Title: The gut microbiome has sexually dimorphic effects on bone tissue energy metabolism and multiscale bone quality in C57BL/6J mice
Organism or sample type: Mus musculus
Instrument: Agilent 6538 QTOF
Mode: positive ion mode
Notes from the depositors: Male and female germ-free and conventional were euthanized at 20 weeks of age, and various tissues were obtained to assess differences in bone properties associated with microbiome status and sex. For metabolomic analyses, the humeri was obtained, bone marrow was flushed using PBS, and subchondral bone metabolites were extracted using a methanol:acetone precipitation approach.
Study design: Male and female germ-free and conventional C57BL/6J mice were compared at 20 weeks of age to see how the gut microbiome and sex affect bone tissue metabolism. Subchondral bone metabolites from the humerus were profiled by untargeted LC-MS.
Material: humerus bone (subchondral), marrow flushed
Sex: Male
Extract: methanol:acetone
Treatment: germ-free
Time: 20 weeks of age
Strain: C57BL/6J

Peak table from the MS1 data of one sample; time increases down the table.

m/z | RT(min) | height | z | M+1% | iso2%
105.068 | 16.54 | 1.1e3 | - | - | -
116.106 | 16.54 | 1.1e3 | - | - | -
132.099 | 16.56 | 1.7e3 | - | - | -
126.965 | 16.56 | 1.2e3 | - | - | -
137.000 | 16.58 | 3.8e3 | - | - | -
262.918 | 16.58 | 1.2e3 | - | - | -
243.936 | 16.58 | 1.1e3 | - | - | -
162.916 | 16.58 | 1.1e3 | - | - | -
295.188 | 16.58 | 1.1e3 | - | - | -
161.981 | 16.58 | 1.0e3 | - | - | -
111.940 | 16.60 | 2.2e3 | - | - | -
195.909 | 16.60 | 1.5e3 | - | - | -
112.987 | 16.63 | 1.4e3 | - | - | -
193.923 | 16.63 | 1.1e3 | - | - | -
100.953 | 16.65 | 4.4e3 | - | - | -
301.140 | 16.65 | 1.8e3 | - | - | -
215.083 | 16.65 | 1.5e3 | - | - | -
381.291 | 16.65 | 1.5e3 | - | - | -
158.959 | 16.65 | 1.4e3 | - | - | -
138.961 | 16.65 | 1.3e3 | - | - | -
164.925 | 16.67 | 1.7e3 | - | - | -
158.946 | 16.70 | 1.2e3 | - | - | -
230.889 | 16.70 | 1.2e3 | - | - | -
250.174 | 16.70 | 8.7e2 | - | - | -
102.127 | 16.72 | 1.8e3 | - | - | -
245.095 | 16.72 | 1.6e3 | - | - | -
178.024 | 16.72 | 1.5e3 | - | - | -
130.155 | 16.72 | 9.6e2 | - | - | -
214.136 | 16.74 | 1.5e3 | - | - | -
215.119 | 16.74 | 1.3e3 | - | - | -
114.955 | 16.76 | 2.0e3 | - | - | -
193.991 | 16.76 | 1.4e3 | - | - | -
152.115 | 16.76 | 1.3e3 | - | - | -
110.056 | 16.76 | 1.0e3 | - | - | -
111.943 | 16.79 | 1.6e3 | - | - | -
240.958 | 16.81 | 1.5e3 | - | - | -
300.910 | 16.81 | 1.1e3 | - | - | -
239.158 | 16.81 | 9.6e2 | - | - | -
108.957 | 16.83 | 3.2e3 | - | - | -
123.966 | 16.85 | 2.6e3 | - | - | -
